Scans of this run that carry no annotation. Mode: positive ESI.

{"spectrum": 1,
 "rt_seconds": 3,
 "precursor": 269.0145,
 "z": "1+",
 "peak_list": [[60.9582,6],[73.0474,92],[75.0268,8],[75.0436,27],[91.0578,100],[93.0548,30],[147.9892,6],[150.1672,6],[227.0386,8],[228.9981,17],[230.9997,35],[253.9513,8],[254.9581,43],[266.9964,63]]}

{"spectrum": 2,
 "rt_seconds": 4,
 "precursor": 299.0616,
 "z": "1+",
 "peak_list": [[91.0575,25],[96.9091,14],[217.9685,51],[217.9944,33],[268.9981,27],[285.0282,100]]}

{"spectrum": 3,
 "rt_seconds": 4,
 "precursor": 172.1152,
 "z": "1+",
 "peak_list": [[58.0245,1],[72.0451,3],[73.0474,27],[89.0713,3],[90.0751,1],[91.0579,37],[172.1152,100]]}

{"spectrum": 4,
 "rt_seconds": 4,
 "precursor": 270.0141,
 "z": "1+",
 "peak_list": [[73.0278,34],[73.0472,70],[75.0440,32],[91.0575,52],[125.8752,28],[133.9285,32],[144.1745,35],[220.2519,100],[230.9969,34],[255.9612,51],[267.9969,97]]}

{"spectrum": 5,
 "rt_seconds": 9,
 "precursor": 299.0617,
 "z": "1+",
 "peak_list": [[91.0577,15],[268.9976,37],[283.0506,17],[285.0280,100]]}

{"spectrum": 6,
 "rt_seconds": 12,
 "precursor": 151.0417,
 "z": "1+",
 "peak_list": [[73.0472,55],[75.0265,24],[75.0441,35],[77.0238,19],[81.0703,45],[91.0576,62],[93.0368,19],[93.0545,57],[95.0336,20],[95.0858,55],[105.0701,40],[109.0650,33],[109.1011,39],[151.0418,100]]}

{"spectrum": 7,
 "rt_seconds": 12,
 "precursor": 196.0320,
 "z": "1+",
 "peak_list": [[128.0969,70],[152.0803,58],[168.0580,70],[196.0329,100]]}

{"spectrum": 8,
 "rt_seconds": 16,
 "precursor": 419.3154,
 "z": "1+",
 "peak_list": [[57.0706,55],[71.0862,98],[85.1016,48],[149.0234,100]]}

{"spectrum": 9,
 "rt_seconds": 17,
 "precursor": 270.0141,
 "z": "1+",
 "peak_list": [[62.1107,47],[105.7090,55],[159.8785,55],[224.2191,100]]}

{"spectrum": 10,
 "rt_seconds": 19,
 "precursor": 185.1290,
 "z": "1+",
 "peak_list": [[55.0550,23],[56.0502,30],[57.0705,21],[58.0658,32],[69.0706,29],[70.0657,38],[72.0811,26],[84.0813,25],[86.0604,20],[97.0764,21],[98.0970,23],[111.0920,22],[112.0759,16],[113.9637,22],[114.0915,18],[126.0911,22],[167.1181,30],[185.1283,100]]}

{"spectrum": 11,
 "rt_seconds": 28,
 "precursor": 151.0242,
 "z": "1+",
 "peak_list": [[59.0515,22],[67.0549,42],[77.0233,24],[81.0701,75],[93.0702,28],[95.0495,29],[95.0856,71],[105.0703,44],[107.0854,51],[109.0648,42],[109.1010,72],[117.9667,29],[123.0442,24],[123.0797,59],[123.1162,33],[133.1014,30],[151.0242,100]]}

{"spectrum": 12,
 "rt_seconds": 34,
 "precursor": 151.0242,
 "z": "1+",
 "peak_list": [[67.0548,30],[81.0703,66],[93.0548,31],[95.0860,62],[105.0697,38],[107.0860,28],[109.0648,24],[109.1013,33],[117.9662,33],[123.0803,27],[128.0195,32],[133.1013,25],[151.0242,100]]}

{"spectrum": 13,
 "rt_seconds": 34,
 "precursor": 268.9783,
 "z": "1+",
 "peak_list": [[82.9173,2],[118.0416,2],[165.9877,2],[220.2077,6],[268.9775,100]]}

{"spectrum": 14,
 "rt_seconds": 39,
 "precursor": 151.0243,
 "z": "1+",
 "peak_list": [[50.9560,17],[64.9227,14],[81.0706,52],[93.0548,23],[95.0496,17],[95.0861,47],[105.0700,39],[107.0862,20],[109.0651,42],[116.9667,27],[117.9660,28],[123.0811,34],[151.0245,100]]}

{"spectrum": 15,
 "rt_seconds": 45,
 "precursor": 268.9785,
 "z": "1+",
 "peak_list": [[131.0924,2],[222.8145,2],[254.9627,2],[266.9977,2],[268.9777,100]]}

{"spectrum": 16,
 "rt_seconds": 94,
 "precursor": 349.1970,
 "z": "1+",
 "peak_list": [[57.0706,12],[74.0970,100],[86.0972,14],[138.0554,7]]}

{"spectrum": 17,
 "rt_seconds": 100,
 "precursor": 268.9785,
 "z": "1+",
 "peak_list": [[70.0656,9],[84.0810,2],[120.0808,6],[129.1026,3],[136.0617,4],[137.0656,4],[268.9778,100]]}

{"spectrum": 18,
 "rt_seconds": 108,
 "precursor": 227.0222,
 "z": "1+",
 "peak_list": [[86.0969,100],[128.1123,3],[181.1333,7],[199.1810,6],[227.0216,17]]}

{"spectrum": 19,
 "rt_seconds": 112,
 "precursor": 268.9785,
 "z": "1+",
 "peak_list": [[70.0656,5],[84.0809,2],[99.1121,2],[108.9637,2],[120.0812,4],[170.0869,2],[266.9957,3],[268.9776,100]]}

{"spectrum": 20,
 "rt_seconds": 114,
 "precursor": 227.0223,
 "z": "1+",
 "peak_list": [[69.0705,11],[86.0969,100],[192.9814,8],[216.8916,9],[227.0187,42]]}

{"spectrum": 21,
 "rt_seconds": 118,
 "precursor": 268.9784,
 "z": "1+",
 "peak_list": [[53.1854,2],[58.8125,2],[70.0655,4],[108.8517,2],[143.6916,2],[213.4830,2],[268.9779,100]]}

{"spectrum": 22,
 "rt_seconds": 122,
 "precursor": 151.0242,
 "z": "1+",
 "peak_list": [[66.9784,14],[67.0545,15],[69.0129,13],[73.0475,35],[81.0705,20],[91.0579,51],[95.0494,16],[95.0857,20],[105.0700,19],[109.0649,14],[109.1014,18],[117.9668,16],[128.0186,16],[151.0242,100]]}

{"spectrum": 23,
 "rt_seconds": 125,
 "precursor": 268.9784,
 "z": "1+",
 "peak_list": [[198.9267,2],[224.2460,3],[225.1313,2],[267.0000,4],[268.9779,100]]}

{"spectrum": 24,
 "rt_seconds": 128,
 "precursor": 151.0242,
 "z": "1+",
 "peak_list": [[58.0425,15],[73.0472,23],[75.0261,19],[81.0703,20],[91.0576,54],[95.0860,30],[100.0242,20],[105.0698,21],[107.0855,23],[109.0648,29],[109.1015,22],[116.9661,16],[117.9663,29],[123.0438,30],[123.0803,41],[128.0193,25],[146.0350,16],[151.0239,100]]}

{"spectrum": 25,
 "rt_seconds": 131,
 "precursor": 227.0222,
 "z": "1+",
 "peak_list": [[74.9418,5],[86.0969,100],[90.9775,5],[114.0914,9],[227.0185,32]]}

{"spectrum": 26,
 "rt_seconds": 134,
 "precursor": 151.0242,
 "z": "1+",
 "peak_list": [[73.0474,36],[81.0706,40],[91.0577,42],[95.0859,32],[107.0859,26],[109.0652,52],[109.1015,25],[117.9663,21],[123.0808,26],[151.0246,100]]}

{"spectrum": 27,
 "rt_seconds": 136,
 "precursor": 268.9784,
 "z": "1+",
 "peak_list": [[224.2415,3],[234.1626,2],[266.9997,2],[268.9779,100]]}

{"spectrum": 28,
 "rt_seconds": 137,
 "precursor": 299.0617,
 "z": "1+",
 "peak_list": [[268.9956,8],[283.0305,19],[285.0273,14],[299.0619,100]]}

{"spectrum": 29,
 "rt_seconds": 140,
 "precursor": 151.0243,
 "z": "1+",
 "peak_list": [[68.9830,19],[73.0474,26],[76.8738,16],[79.0989,14],[81.0703,36],[91.0576,53],[93.0707,18],[95.0337,16],[95.0861,39],[105.0700,32],[109.0649,42],[109.1016,26],[117.9663,27],[123.0803,20],[128.0193,22],[144.9387,15],[151.0243,100]]}

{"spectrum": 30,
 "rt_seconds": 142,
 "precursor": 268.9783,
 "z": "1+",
 "peak_list": [[60.0746,3],[126.0004,3],[224.2387,3],[266.9987,4],[268.9779,100]]}

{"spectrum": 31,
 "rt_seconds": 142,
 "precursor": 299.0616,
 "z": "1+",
 "peak_list": [[73.0474,6],[222.0086,4],[283.0281,19],[285.0264,13],[299.0618,100]]}

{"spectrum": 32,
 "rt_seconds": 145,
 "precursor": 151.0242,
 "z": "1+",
 "peak_list": [[67.0546,23],[73.0477,32],[81.0703,28],[91.0579,24],[95.0493,17],[95.0861,38],[105.0701,17],[109.0652,37],[109.1019,14],[116.9658,13],[117.9673,15],[123.0800,21],[128.0195,29],[139.0339,14],[151.0245,100]]}

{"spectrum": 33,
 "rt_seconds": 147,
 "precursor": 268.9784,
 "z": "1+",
 "peak_list": [[110.0713,3],[163.9664,3],[224.2454,3],[268.9780,100]]}

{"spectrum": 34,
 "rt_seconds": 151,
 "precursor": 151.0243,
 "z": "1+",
 "peak_list": [[53.9137,22],[73.0475,46],[75.0268,28],[81.0703,40],[91.0579,43],[95.0860,52],[105.0709,27],[109.0651,37],[117.9664,22],[123.0805,36],[151.0242,100]]}

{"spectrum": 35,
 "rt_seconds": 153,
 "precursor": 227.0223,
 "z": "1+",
 "peak_list": [[74.9569,10],[86.0970,100],[142.9518,9],[227.0186,64]]}

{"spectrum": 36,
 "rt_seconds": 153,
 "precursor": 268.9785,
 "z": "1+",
 "peak_list": [[70.0655,3],[89.0587,2],[94.9645,3],[220.8221,7],[268.9781,100]]}

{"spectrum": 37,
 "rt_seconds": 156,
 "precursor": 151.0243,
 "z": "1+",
 "peak_list": [[73.0474,29],[81.0703,46],[91.0579,45],[93.0705,22],[95.0490,32],[100.0241,22],[107.0858,24],[109.0649,34],[109.1011,30],[116.9657,27],[117.0352,23],[117.9665,36],[123.0811,30],[151.0241,100]]}

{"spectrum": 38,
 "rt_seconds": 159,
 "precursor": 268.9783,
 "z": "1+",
 "peak_list": [[70.0654,2],[80.9175,2],[135.1454,2],[268.9779,100]]}

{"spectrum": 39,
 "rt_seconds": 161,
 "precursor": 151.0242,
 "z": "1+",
 "peak_list": [[73.0475,17],[81.0700,27],[91.0578,21],[95.0861,27],[109.0651,31],[109.1008,16],[123.0443,16],[123.0806,29],[140.9821,18],[151.0242,100]]}

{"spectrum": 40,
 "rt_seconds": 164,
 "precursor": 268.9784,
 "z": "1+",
 "peak_list": [[75.4763,2],[150.1904,2],[221.3521,5],[268.9781,100]]}

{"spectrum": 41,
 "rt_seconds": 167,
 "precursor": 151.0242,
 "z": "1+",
 "peak_list": [[67.0547,23],[73.0475,24],[81.0704,47],[91.0580,36],[95.0497,31],[95.0861,26],[109.0653,42],[109.1014,36],[116.9663,25],[123.0811,19],[151.0244,100]]}

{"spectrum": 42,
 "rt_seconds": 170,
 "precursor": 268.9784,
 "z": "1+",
 "peak_list": [[104.0650,3],[231.9593,2],[266.9982,4],[268.9775,100]]}

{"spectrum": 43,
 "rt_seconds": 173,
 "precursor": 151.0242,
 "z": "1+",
 "peak_list": [[67.0546,31],[78.1039,20],[81.0700,27],[95.0855,31],[105.0700,64],[107.0855,23],[109.0650,41],[109.1011,41],[117.9661,32],[128.0193,39],[151.0243,100]]}

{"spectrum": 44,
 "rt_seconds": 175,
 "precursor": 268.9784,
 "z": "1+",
 "peak_list": [[86.0966,2],[89.7856,2],[109.6917,2],[143.5937,2],[268.9777,100]]}

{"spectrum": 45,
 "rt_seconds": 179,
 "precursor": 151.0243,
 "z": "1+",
 "peak_list": [[67.0548,25],[73.0472,22],[81.0704,39],[95.0863,32],[109.0646,26],[109.1016,26],[116.9664,25],[117.9662,19],[123.0809,18],[128.0199,25],[151.0245,100]]}

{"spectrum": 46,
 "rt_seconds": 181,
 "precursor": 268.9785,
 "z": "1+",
 "peak_list": [[247.0454,3],[267.3038,2],[268.9776,100]]}

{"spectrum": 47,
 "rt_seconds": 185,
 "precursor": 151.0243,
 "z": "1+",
 "peak_list": [[75.0266,27],[81.0702,49],[95.0499,29],[95.0861,31],[100.0237,24],[105.0701,37],[109.0648,79],[109.1005,23],[117.9667,33],[123.0805,33],[123.1166,28],[128.0190,33],[151.0240,100]]}

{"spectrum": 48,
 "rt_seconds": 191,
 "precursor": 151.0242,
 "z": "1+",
 "peak_list": [[73.0478,30],[81.0704,31],[95.0858,50],[105.0702,35],[109.0652,51],[109.1018,34],[117.8934,23],[117.9668,41],[151.0245,100]]}

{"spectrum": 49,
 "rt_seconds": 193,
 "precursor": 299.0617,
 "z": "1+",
 "peak_list": [[70.0656,7],[73.0474,6],[86.0969,10],[220.2326,9],[268.9988,6],[281.0522,11],[283.0276,21],[285.0278,11],[299.0613,100]]}

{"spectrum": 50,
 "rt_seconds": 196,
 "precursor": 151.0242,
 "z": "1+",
 "peak_list": [[57.9950,18],[67.0547,18],[81.0704,35],[95.0858,36],[101.0136,17],[105.0702,19],[107.0855,27],[109.0649,31],[117.9660,36],[123.0807,23],[128.0188,29],[148.9770,24],[151.0249,100]]}

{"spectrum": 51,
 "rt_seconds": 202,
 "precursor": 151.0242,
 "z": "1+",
 "peak_list": [[75.9194,19],[81.0704,28],[91.0582,29],[95.0862,57],[109.0651,43],[109.1012,24],[151.0244,100]]}

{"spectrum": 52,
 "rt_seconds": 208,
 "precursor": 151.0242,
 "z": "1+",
 "peak_list": [[67.0548,27],[81.0704,27],[95.0494,24],[95.0861,44],[105.0699,20],[109.0654,38],[117.9663,34],[123.0804,29],[139.8581,20],[146.0301,21],[151.0237,100]]}

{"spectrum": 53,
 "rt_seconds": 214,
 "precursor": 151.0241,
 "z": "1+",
 "peak_list": [[62.8926,22],[67.0546,23],[81.0703,49],[91.0578,28],[95.0496,23],[95.0860,50],[109.0649,48],[109.1010,23],[123.0450,23],[123.0818,32],[128.0192,30],[151.0238,100]]}

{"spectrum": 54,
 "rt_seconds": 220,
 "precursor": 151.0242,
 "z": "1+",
 "peak_list": [[75.0441,21],[81.0704,56],[93.0701,27],[95.0498,24],[95.0859,38],[107.0861,22],[109.0654,75],[109.1018,24],[117.9663,24],[123.0812,35],[123.1173,34],[128.0192,23],[151.0244,100]]}

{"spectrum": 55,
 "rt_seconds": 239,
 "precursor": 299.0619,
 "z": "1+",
 "peak_list": [[70.0655,9],[72.0810,8],[86.0967,11],[89.8943,7],[99.0140,6],[120.0809,9],[248.1150,7],[281.0503,8],[283.0298,19],[285.0269,8],[299.0616,100]]}

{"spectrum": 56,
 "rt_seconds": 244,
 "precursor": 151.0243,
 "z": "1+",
 "peak_list": [[63.8857,27],[81.0705,51],[93.0702,33],[95.0861,73],[105.0704,54],[107.0862,26],[109.0652,100],[109.1021,34],[117.9669,46],[123.0813,34],[133.1010,29],[151.0245,98]]}

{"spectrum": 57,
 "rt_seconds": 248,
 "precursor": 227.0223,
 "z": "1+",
 "peak_list": [[69.0704,17],[83.9515,13],[86.0968,100],[219.0679,39]]}

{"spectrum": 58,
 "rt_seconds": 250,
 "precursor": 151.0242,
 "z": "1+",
 "peak_list": [[67.0548,36],[81.0699,40],[95.0496,28],[95.0859,50],[105.0706,26],[107.0855,43],[109.0651,43],[109.1012,23],[123.0809,54],[123.9640,17],[128.0190,23],[129.0222,24],[151.0242,100]]}

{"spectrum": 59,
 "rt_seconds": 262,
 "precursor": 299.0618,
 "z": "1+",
 "peak_list": [[54.9852,6],[70.0657,9],[73.0474,6],[85.9056,6],[143.8436,5],[225.0373,6],[268.9973,5],[281.0531,11],[283.0293,14],[285.0276,13],[299.0616,100]]}

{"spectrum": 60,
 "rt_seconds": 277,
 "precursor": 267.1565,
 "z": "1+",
 "peak_list": [[70.0656,18],[72.8948,9],[73.0476,11],[91.0580,20],[120.0813,13],[229.0005,13],[249.1475,12],[267.1567,100]]}

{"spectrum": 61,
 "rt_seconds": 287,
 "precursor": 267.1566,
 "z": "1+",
 "peak_list": [[73.0474,4],[81.0703,5],[86.0970,5],[91.0577,7],[120.0818,4],[207.9732,4],[249.1457,13],[267.1566,100]]}

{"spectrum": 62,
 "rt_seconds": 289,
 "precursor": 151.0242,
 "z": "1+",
 "peak_list": [[67.0549,53],[69.0342,29],[81.0706,56],[93.0705,63],[95.0497,37],[95.0861,46],[105.0704,29],[107.0859,32],[109.0651,61],[109.1018,50],[123.0812,49],[123.1170,28],[128.0191,22],[133.0662,20],[133.1013,35],[147.0447,22],[151.0242,100]]}

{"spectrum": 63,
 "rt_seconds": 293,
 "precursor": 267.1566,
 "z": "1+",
 "peak_list": [[69.0703,5],[73.0477,8],[91.0579,7],[107.0859,6],[249.1459,11],[267.1565,100]]}

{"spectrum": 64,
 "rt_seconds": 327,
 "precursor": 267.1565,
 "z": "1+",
 "peak_list": [[68.9728,1],[93.0705,2],[95.0858,2],[107.0859,2],[109.0654,2],[109.1010,2],[120.0809,2],[121.1016,1],[125.0389,2],[182.0493,2],[249.1474,2],[267.1566,100]]}

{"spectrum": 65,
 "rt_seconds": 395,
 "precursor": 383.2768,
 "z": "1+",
 "peak_list": [[66.0089,3],[70.0656,4],[107.1264,3],[162.1283,3],[303.3277,4],[353.2670,10],[383.2782,100]]}

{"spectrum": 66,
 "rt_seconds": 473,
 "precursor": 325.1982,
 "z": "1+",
 "peak_list": [[57.9274,4],[59.0750,5],[69.0704,7],[79.1082,5],[81.0702,12],[93.0699,11],[95.0858,10],[99.0445,10],[107.0858,7],[109.1019,10],[135.1172,9],[159.1181,7],[165.1275,9],[191.1438,6],[291.9767,6],[325.1982,100]]}

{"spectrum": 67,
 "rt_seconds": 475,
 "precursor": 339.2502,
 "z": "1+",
 "peak_list": [[69.0706,9],[81.0703,10],[85.0655,6],[93.0704,6],[107.0858,8],[109.1010,6],[121.1011,10],[135.0811,7],[165.1279,11],[181.1207,13],[339.2518,100]]}

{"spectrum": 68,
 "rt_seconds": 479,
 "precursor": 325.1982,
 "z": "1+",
 "peak_list": [[69.0705,9],[81.0704,11],[90.8759,4],[95.0858,8],[99.0444,12],[107.0857,6],[109.1012,5],[113.0605,4],[121.1011,6],[133.1012,5],[135.1170,7],[165.1280,9],[191.1436,4],[207.1377,4],[219.9705,12],[325.1983,100]]}

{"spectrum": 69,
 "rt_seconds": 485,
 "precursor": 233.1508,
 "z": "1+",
 "peak_list": [[81.0703,11],[93.0703,11],[95.0858,8],[107.0860,8],[119.0858,12],[121.1015,8],[121.8783,7],[131.0853,9],[133.1009,8],[135.0812,8],[135.1177,7],[145.1017,7],[147.1160,8],[159.1170,8],[173.1320,9],[215.1427,15],[215.1796,14],[233.1521,100]]}

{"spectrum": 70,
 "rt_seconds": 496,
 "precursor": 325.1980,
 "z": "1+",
 "peak_list": [[69.0705,7],[81.0704,9],[85.8803,6],[93.9777,6],[95.0857,10],[99.0445,6],[107.0860,8],[121.1013,10],[123.1164,7],[125.0952,6],[165.1269,8],[289.1479,12],[303.3424,8],[307.1585,17],[325.1986,100]]}

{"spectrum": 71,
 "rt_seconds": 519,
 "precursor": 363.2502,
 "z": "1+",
 "peak_list": [[69.0338,6],[69.0704,7],[69.0933,6],[81.0700,6],[224.0916,11],[287.8725,5],[333.2400,8],[363.2512,100]]}

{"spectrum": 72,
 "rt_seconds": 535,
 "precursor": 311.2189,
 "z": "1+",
 "peak_list": [[55.0549,6],[69.0704,10],[74.0965,6],[81.0704,14],[83.0858,6],[85.0655,5],[93.0702,6],[95.0491,5],[95.0859,13],[97.1015,6],[107.0859,10],[109.1014,11],[121.1014,11],[125.0966,8],[159.1170,8],[275.1987,10],[293.1968,6],[311.2194,100]]}

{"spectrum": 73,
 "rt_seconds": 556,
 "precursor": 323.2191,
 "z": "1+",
 "peak_list": [[50.0052,6],[81.0703,11],[93.0703,11],[95.0862,13],[107.0862,10],[109.1019,10],[121.1013,8],[147.1175,8],[155.0259,6],[305.2064,18],[323.2192,100]]}

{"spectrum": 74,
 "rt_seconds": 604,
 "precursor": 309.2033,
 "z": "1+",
 "peak_list": [[59.0544,5],[81.0705,9],[86.0449,6],[93.0698,6],[95.0861,11],[95.9840,6],[105.0707,8],[109.1016,8],[159.1172,7],[279.0858,5],[309.2031,100]]}

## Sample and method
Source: Fischerella muscicola PCC 7414
Acquired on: Q Exactive HF
Extract: solid phase extraction
Setting: shaking flask culture
Material: culture supernatant
Study: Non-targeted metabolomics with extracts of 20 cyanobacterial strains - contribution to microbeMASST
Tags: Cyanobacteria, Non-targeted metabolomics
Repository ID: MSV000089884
